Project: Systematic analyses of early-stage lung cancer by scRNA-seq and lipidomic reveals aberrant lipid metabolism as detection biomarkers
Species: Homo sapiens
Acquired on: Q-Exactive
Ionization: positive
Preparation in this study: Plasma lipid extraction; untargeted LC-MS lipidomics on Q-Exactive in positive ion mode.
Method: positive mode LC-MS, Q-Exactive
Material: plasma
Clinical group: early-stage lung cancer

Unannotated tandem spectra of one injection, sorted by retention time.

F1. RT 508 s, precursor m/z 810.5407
60.0816/3 86.0971/21 91.9285/3 91.9346/2 104.1078/1 125.0002/11 184.0736/100 185.0771/4 810.5387/8

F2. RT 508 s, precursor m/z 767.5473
59.0612/2 64.0042/2 86.0971/12 91.9283/10 91.9347/8 98.9922/2 107.8474/2 125.0003/9 126.9460/2 127.8409/2 184.0736/100 266.9680/2 351.1081/2

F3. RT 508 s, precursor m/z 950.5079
86.0970/21 91.9304/9 107.9753/2 125.0001/12 184.0735/100 185.0771/3 247.7251/2 456.9566/2 950.5037/19

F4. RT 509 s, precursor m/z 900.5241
80.0154/2 86.0972/22 91.9327/3 125.0003/12 184.0735/100 264.3068/3 344.9213/4 354.2024/3 538.9847/3 643.4854/6 900.5202/7

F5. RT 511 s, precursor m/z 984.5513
86.0970/23 91.9305/2 98.9844/2 104.1078/2 117.0915/2 125.0003/13 159.0470/2 184.0735/100 185.0776/3 257.1019/2 359.3044/2 522.9733/2 728.4940/2 984.5502/12

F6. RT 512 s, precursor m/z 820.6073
60.0673/2 79.9924/2 86.0970/13 91.9279/5 91.9341/12 123.8420/2 125.0001/5 184.0736/100 288.0592/2 585.2047/2 756.5534/4 788.5766/3

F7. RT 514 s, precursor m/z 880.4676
86.0971/23 90.1214/1 91.9318/13 125.0004/13 126.1333/1 184.0735/100 185.0773/6 236.0368/1 242.0108/1 372.9864/1 445.1316/1 880.4764/10

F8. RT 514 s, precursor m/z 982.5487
71.0738/1 86.0971/20 91.9301/3 98.9847/1 125.0000/13 184.0736/100 185.0775/3 241.9501/1 241.9886/1 982.5612/14

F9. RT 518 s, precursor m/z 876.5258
86.0971/17 91.9313/3 125.0002/9 184.0735/100 185.0772/2 204.2488/1 214.8570/1 379.0950/1 551.9492/1 876.5261/15

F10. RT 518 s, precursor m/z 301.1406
75.8973/5 91.9274/10 91.9337/33 102.0919/7 106.0660/24 106.1041/5 174.9428/5 262.8053/5 301.1431/100

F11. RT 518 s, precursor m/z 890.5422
86.0971/23 91.9289/4 91.9348/3 104.1075/2 125.0006/8 184.0736/100 392.4578/1 464.4389/2 613.4885/2 890.5473/13

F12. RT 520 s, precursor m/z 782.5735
86.0970/17 125.0007/4 171.0124/3 184.0734/100 782.5703/13

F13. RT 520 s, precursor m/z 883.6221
71.0741/1 86.0970/18 91.9331/4 104.1077/1 125.0000/12 127.1119/1 184.0736/100 185.0765/7 301.1422/1 327.2523/3 413.2665/20 493.3500/15 494.3527/1 638.9730/1

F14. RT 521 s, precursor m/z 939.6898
71.0736/3 86.0971/28 91.9325/18 125.0000/18 127.1117/3 184.0736/100 185.0761/4 327.2519/4 349.2356/2 469.3276/33 470.3340/4 493.3510/27 494.3558/4 546.1533/2

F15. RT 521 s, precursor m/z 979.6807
86.0971/32 91.9326/21 104.0578/2 125.0004/16 184.0737/100 230.0982/3 234.1512/3 257.0181/3 380.7811/3 509.3234/53 510.3301/4 944.5552/6

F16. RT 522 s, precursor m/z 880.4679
72.9216/1 80.9627/1 86.0971/22 91.9344/5 125.0000/10 179.0915/1 184.0736/100 185.0765/2 327.2530/1 493.3511/7 494.3515/1 554.9133/1 880.4791/9

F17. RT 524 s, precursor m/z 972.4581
71.0740/1 86.0971/26 91.9332/14 96.8741/2 98.9846/2 125.0002/16 184.0736/100 185.0769/6 407.2357/2 448.0509/2 556.9391/2 622.3997/2 718.0007/2 972.4536/13

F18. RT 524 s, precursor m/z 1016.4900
86.0972/29 91.9340/2 125.0000/16 127.1120/4 155.9634/3 170.0809/2 184.0735/100 185.0769/3 198.0892/5 202.8041/3 327.2532/11 826.4636/2 879.0562/3 1016.4898/24

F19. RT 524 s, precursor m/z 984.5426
71.0737/2 86.0971/20 91.9324/2 98.9853/1 104.1075/2 106.1132/1 124.9999/13 184.0735/100 185.0775/5 198.0897/1 347.9110/1 525.4230/1 764.1608/1 984.5483/10

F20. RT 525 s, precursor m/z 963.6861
67.0551/1 91.9296/1 109.1019/3 127.1121/12 184.0738/1 327.2533/19 328.2572/2 349.2353/13 350.2391/1 493.3506/100 494.3545/15

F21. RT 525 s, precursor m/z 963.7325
67.0550/1 109.1015/3 127.1121/11 327.2532/20 328.2570/2 349.2350/12 350.2390/2 493.3505/100 494.3539/18

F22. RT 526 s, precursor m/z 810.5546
60.0816/4 71.0737/1 86.0971/18 91.9295/3 125.0000/11 184.0736/100 185.0768/3

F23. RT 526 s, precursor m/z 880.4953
71.0738/2 86.0971/20 91.9308/7 104.1075/2 125.0001/11 184.0737/100 185.0767/4 493.3489/1 853.4560/1

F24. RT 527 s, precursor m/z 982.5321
71.0736/1 86.0971/22 91.9308/2 125.0001/13 184.0736/100 185.0772/5 198.0895/2 490.9944/1 511.3272/2 602.4934/1 865.2961/1 946.5516/1 982.5410/10

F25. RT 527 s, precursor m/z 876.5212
80.9486/2 86.0974/16 91.9306/9 125.0002/10 184.0737/100 190.8327/2 396.4462/2 641.5937/2 876.5311/14

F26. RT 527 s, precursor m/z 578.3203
57.0707/9 91.9312/28 98.1061/4 107.9672/32 112.0634/5 115.8407/4 127.1119/6 264.0844/5 327.2533/17 349.2329/8 439.1757/6 450.5488/6 493.3510/100 494.3576/10

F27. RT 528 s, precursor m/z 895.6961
86.0975/14 91.9296/25 119.8495/3 125.0005/7 184.0735/60 361.3413/3 425.3391/100 426.3453/13 493.3510/25 734.8107/4

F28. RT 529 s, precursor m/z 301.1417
102.0916/6 106.0655/14 263.8037/7 301.1432/100

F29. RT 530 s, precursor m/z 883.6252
86.0971/20 91.9290/5 91.9352/2 104.1076/3 125.0002/11 184.0735/100 185.0774/7 301.1413/3 327.2524/5 349.2378/3 413.2661/28 414.2708/4 493.3509/20 494.3530/3

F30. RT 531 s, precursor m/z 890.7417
86.0970/19 91.9281/7 91.9344/13 125.0002/11 159.1168/4 175.8835/2 184.0736/100 185.0773/4 327.2535/24 367.3355/9 385.3452/16 414.7851/2 474.8346/2 488.3996/3

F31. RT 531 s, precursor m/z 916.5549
86.0972/32 91.9315/4 104.1076/2 125.0002/13 184.0736/100 185.0769/3 315.0138/2 431.4448/2 447.4135/2 649.1033/2 657.7318/2 681.9591/2 914.3038/2 916.5541/8

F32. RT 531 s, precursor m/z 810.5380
60.0816/4 86.0971/17 91.9331/5 125.0001/11 184.0736/100 185.0769/1 810.5413/9

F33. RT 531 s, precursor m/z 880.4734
71.0738/1 86.0971/17 91.9307/8 98.9843/1 125.0002/10 184.0736/100 185.0771/5 880.4836/11

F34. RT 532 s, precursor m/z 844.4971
60.0817/2 71.0738/2 86.0971/28 86.8978/2 125.0006/13 156.8094/2 184.0736/100 185.0786/2 508.3174/2 844.5026/12

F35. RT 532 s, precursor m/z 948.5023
71.0743/2 86.0971/26 91.9309/10 125.0001/15 130.0669/3 184.0735/100 185.0778/3 198.0894/5 477.3815/4 639.4216/3 907.5572/3 912.5325/4 948.5153/22

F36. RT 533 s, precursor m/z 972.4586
86.0971/20 91.9324/3 118.9546/1 125.0000/11 184.0737/100 185.0780/2 202.7813/2 209.9773/2 514.9157/2 936.4887/3 972.4609/10

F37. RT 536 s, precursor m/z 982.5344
71.0737/1 86.0971/23 87.0195/1 91.9316/11 98.9847/2 104.1077/2 125.0001/14 184.0736/100 185.0765/5 198.0890/2 575.5546/2 797.4676/1 857.1192/1 982.5257/8

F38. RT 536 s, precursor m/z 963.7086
86.0971/25 91.9332/4 125.0002/15 184.0737/100 185.0775/4 327.2535/16 349.2352/6 406.1708/4 441.5217/4 493.3499/81 494.3548/6 564.6173/4 570.9403/4 937.9618/4

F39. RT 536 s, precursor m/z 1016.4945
86.0972/30 91.9324/3 125.0000/18 184.0737/100 185.0777/4 198.0888/4 367.2159/2 422.8478/2 1016.4938/20

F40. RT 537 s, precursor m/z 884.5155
71.0736/1 86.0972/26 91.9318/5 125.0004/12 184.0488/1 184.0736/100 185.0772/6 352.0448/1 395.2927/1 413.2658/4 493.3517/4 839.5933/1 884.5027/9

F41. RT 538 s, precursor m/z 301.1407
91.9324/6 102.0917/3 106.0654/9 195.8162/2 205.8319/1 301.1419/100

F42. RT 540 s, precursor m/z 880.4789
86.0970/16 91.9299/7 125.0001/12 184.0735/100 185.0780/2 453.9560/1 878.4634/1 880.4785/10

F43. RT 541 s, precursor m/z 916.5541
86.0970/19 91.9295/7 92.9661/1 124.9999/13 151.0567/1 155.0114/1 184.0736/100 185.0767/3 358.0155/1 469.3298/7 470.3319/1 916.5529/7

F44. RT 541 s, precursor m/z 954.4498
86.0970/35 91.9327/3 125.0007/14 184.0735/100 237.2509/2 303.3199/2 581.1158/2 904.7093/3 954.4493/17

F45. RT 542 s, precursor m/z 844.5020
60.0817/4 82.9780/2 86.0970/24 91.9304/19 104.1075/3 118.9892/2 124.9998/6 184.0736/100 358.4180/3 367.0701/3 504.9550/3 637.1567/3 844.5005/12

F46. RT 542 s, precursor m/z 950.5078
71.0612/2 79.0307/2 86.0972/27 125.0003/15 147.9081/2 184.0736/100 185.0771/3 198.0904/3 675.1907/2 914.5207/2 950.5034/19

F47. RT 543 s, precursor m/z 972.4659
71.0736/3 86.0969/27 91.9312/9 94.0478/2 98.9844/3 125.0001/17 184.0736/100 213.1683/3 357.7097/2 446.9448/2 767.8038/2 936.4902/3 972.4705/18

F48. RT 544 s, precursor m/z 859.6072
60.0816/3 86.0971/22 119.1580/3 120.8325/4 125.0005/5 177.0708/3 184.0735/100 185.0771/4 348.3714/4 413.2659/43 451.0505/4 469.3295/33 507.0434/5 856.3057/5

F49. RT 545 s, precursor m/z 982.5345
71.0738/2 86.0972/24 87.1003/1 91.9290/1 91.9339/1 98.9847/1 125.0000/15 184.0737/100 185.0772/5 198.0895/4 910.5152/1 944.5637/1 946.5590/2 982.5346/10

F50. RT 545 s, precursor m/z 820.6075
59.0613/3 60.0816/3 86.0972/21 91.9299/14 104.1076/2 125.0002/10 184.0735/100 238.1580/2 427.6562/3 455.2365/3 477.9271/2 517.9922/3 756.5535/3 788.5779/7

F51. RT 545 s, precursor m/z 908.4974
71.0739/3 86.0971/24 91.9309/3 109.0149/1 125.0002/12 184.0736/100 185.0768/7 252.8896/2 304.7983/2 908.5064/10

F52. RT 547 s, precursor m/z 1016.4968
71.0736/3 86.0971/28 91.9299/9 104.1076/2 125.0000/12 139.0157/2 184.0737/100 185.0772/4 198.0887/8 305.7442/2 332.3288/2 539.8181/2 662.8415/2 1016.4866/19

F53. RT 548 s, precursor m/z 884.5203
71.0738/2 86.0972/23 87.1003/3 91.9325/4 125.0003/10 184.0736/100 185.0769/6

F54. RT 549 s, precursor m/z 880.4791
86.0971/21 91.9275/2 91.9336/6 104.1079/1 125.0000/10 184.0735/100 185.0773/4 315.8196/1 880.4723/9

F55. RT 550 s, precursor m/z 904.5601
86.0971/27 91.9327/10 91.9802/2 125.0006/12 146.9826/2 184.0736/100 185.0777/2 271.2088/2 337.3904/2 397.8255/2 398.4136/2 427.4924/2 549.9859/2 744.1329/2

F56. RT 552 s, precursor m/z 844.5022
60.0817/3 85.9651/2 86.0970/23 125.0003/11 140.9297/1 184.0736/100 185.0768/3 320.7521/2 358.3153/2 533.7385/2 642.5804/2 804.2574/2 844.4942/12

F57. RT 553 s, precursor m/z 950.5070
71.0738/2 82.9064/2 86.0971/29 91.9318/4 125.0003/17 130.1022/2 184.0735/100 185.0772/3 198.0897/4 496.4488/2 694.4376/2 778.0659/3 914.5286/3 950.5049/20

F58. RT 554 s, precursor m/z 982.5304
71.0737/4 86.0971/23 87.1004/1 91.9306/7 98.9846/2 104.1076/1 125.0002/16 184.0737/100 185.0771/5 198.0894/3 914.5230/1 944.5591/1 946.5466/2 982.5336/10

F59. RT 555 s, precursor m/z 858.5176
60.0820/2 86.0972/30 88.0094/3 91.9288/5 91.9343/5 125.0001/11 147.0436/3 184.0737/100 232.2304/2 269.2406/3 351.6809/3 413.2680/11 469.3296/11 858.5170/13

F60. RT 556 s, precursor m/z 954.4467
86.0971/29 91.9317/11 125.0003/9 164.9274/2 184.0482/2 184.0737/100 185.0770/4 274.8499/2 347.0379/2 347.7201/2 348.7579/2 351.3370/2 459.6947/2 954.4583/16

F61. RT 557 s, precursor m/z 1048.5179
80.9487/2 86.0972/23 91.9301/15 92.9856/2 125.0005/14 152.0780/2 184.0738/100 184.8818/2 185.0772/8 764.2474/2 823.9079/2 880.1417/2 901.7686/3 1048.5215/19

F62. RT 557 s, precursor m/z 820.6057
86.0971/17 91.9334/18 125.0001/11 184.0735/100 185.0773/2 229.1248/2 320.7745/2 756.5520/5 776.6899/3 788.5828/4

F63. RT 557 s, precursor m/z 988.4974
71.0737/3 86.0971/25 91.9341/2 125.0003/11 184.0735/100 185.0762/4 466.0851/2 842.5385/2 870.8793/2 937.9321/2 988.4930/15

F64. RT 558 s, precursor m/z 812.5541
60.0815/3 86.0971/15 91.9319/7 124.9999/11 184.0735/100 185.0768/2 812.5578/11

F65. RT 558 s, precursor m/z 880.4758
71.0741/2 86.0972/17 91.9299/12 125.0001/10 184.0737/100 185.0770/3 201.1634/2 350.1430/2 512.4071/2 523.4870/1 547.4525/2 629.9181/2 636.3395/2 880.4815/10

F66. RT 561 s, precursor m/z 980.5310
71.0737/2 86.0972/21 91.9300/8 104.1077/1 125.0002/13 184.0737/100 185.0771/2 198.0888/2 420.7935/1 461.1631/1 604.9724/1 632.7275/1 944.5426/5 980.5319/10

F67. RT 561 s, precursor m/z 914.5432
71.0737/2 86.0972/20 91.9299/2 91.9349/1 125.0000/11 153.0213/1 184.0736/100 185.0771/5 229.1939/1 383.1414/1 469.3287/5 846.5416/2 878.5646/3 914.5401/7

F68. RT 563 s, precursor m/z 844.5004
60.0816/2 86.0971/20 91.9319/2 125.0003/11 184.0737/100 185.0766/4 844.5022/9

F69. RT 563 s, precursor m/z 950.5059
70.9005/2 86.0969/19 91.9301/3 98.9852/2 108.0042/2 113.1020/2 125.0002/13 145.1469/2 183.9889/3 184.0735/100 735.6979/2 950.5006/14

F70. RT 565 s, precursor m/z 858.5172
60.0817/3 71.0740/2 86.0971/28 91.9334/6 125.0000/13 139.0156/2 184.0737/100 185.0769/2 198.0893/8 413.2663/6 469.3307/6 705.4689/2 822.5344/2 858.5159/15

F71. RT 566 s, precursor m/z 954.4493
71.0741/2 86.0971/29 91.9276/2 91.9326/7 125.0002/14 184.0072/2 184.0735/100 185.0782/7 198.0908/2 765.9124/2 796.3344/2 847.5491/2 883.4938/2 954.4442/16

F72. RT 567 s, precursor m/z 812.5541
60.0817/2 86.0971/20 91.9298/5 125.0003/10 184.0736/100 185.0771/5 812.5551/10

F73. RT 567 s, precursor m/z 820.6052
59.0613/2 60.0815/2 76.9439/2 86.0971/17 91.9287/12 91.9349/8 125.0002/5 163.2089/2 166.0046/2 184.0736/100 185.0767/3 756.5608/3 784.8046/2 788.5739/3

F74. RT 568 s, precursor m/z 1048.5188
86.0971/26 91.9317/3 92.0637/2 125.0002/12 136.0544/2 184.0735/100 185.0769/3 303.2173/2 492.7230/2 651.1934/2 699.7805/2 720.4182/2 922.0366/2 1048.5162/22

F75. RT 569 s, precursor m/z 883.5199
64.0814/1 71.0735/2 86.0971/18 91.9314/2 125.0001/11 184.0736/100 185.0770/7 226.0250/2 241.0827/2 883.5114/17

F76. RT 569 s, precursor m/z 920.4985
77.9427/2 86.0972/26 91.9339/2 111.9630/2 125.0002/10 142.1464/2 184.0735/100 185.0765/3 214.8277/2 247.3084/2 288.1122/2 330.3260/2 540.1865/2 597.1133/2

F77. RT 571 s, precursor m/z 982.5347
71.0737/2 86.0971/23 91.9332/8 98.9845/2 104.1079/2 125.0002/13 184.0736/100 185.0775/6 198.0891/4 540.8130/1 625.2174/1 913.5316/2 946.5556/5 982.5367/9

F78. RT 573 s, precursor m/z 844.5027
60.0818/4 71.0738/1 86.0971/17 91.9304/4 104.1077/1 125.0002/11 184.0735/100 185.0769/2 844.5055/9

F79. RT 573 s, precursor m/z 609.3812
59.0613/100 73.0476/9 79.0983/1 91.0582/14 91.9289/4 91.9344/3 103.1360/1 167.0558/3 239.0947/3 285.0101/8 299.0630/3 355.0689/16 381.2586/2

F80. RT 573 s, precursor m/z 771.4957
59.0613/4 70.8822/2 86.0971/13 91.9310/4 98.1059/3 111.0419/2 125.0006/11 184.0737/100 294.1010/3 328.1025/3 582.9022/3 646.1229/3

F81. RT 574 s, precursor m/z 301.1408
58.9622/1 91.9280/3 91.9342/7 93.0580/2 96.9966/1 102.0913/2 106.0654/7 129.0970/1 301.1415/100

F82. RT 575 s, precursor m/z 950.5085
70.9242/2 86.0970/32 91.9313/3 125.0002/12 184.0737/100 185.0773/2 198.0890/3 221.0664/2 436.2424/2 732.7556/3 950.5051/10

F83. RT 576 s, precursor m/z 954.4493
86.0970/25 91.9301/2 124.9998/12 184.0735/100 185.0763/4 198.0883/2 338.3996/2 342.3549/2 543.8490/2 553.1157/2 615.4899/2 693.6780/2 954.4606/13

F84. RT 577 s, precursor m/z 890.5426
71.0738/2 86.0971/20 91.9318/4 104.1072/2 125.0001/14 184.0735/100 185.0774/4 198.0892/3 890.5494/9

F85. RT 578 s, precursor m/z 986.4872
71.0736/2 86.0972/30 91.9298/9 98.9847/1 104.1077/2 125.0001/12 184.0735/100 185.0771/6 376.1908/1 469.7265/2 532.7244/1 608.7967/1 671.5230/2 986.4992/12

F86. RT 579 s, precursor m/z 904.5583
71.0737/2 86.0971/19 91.9291/2 91.9345/1 104.1075/2 125.0001/11 184.0736/100 185.0770/3 904.5629/17

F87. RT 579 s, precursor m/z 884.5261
86.0971/25 91.9291/18 91.9356/8 125.0002/15 184.0736/100 185.0768/4 344.2174/3 428.2905/3 443.4086/3 459.9831/3 501.6839/3 690.0876/3 884.5198/13

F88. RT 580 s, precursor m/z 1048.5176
86.0971/25 91.9305/3 98.9846/2 104.1073/2 124.9999/14 154.0353/2 184.0735/100 185.0767/3 517.7662/2 844.1927/2 1048.5161/25

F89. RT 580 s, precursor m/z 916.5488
86.0971/21 91.9332/4 104.1079/1 125.0002/15 184.0736/100 185.0768/5 469.3304/6 470.3324/2 916.5479/12

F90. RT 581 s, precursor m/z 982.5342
86.0971/23 98.9852/2 104.1080/1 125.0003/12 184.0736/100 185.0774/4 191.7991/1 198.0894/5 506.4055/1 527.3207/1 788.5298/1 944.5670/1 946.5597/2 982.5454/9

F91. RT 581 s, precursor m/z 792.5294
59.0614/2 60.0816/3 86.0970/19 91.9307/9 125.0000/11 159.8007/2 184.0736/100 185.0784/2 256.8108/2 538.8688/2 715.5486/2 756.5524/4 789.1391/2 792.5274/9
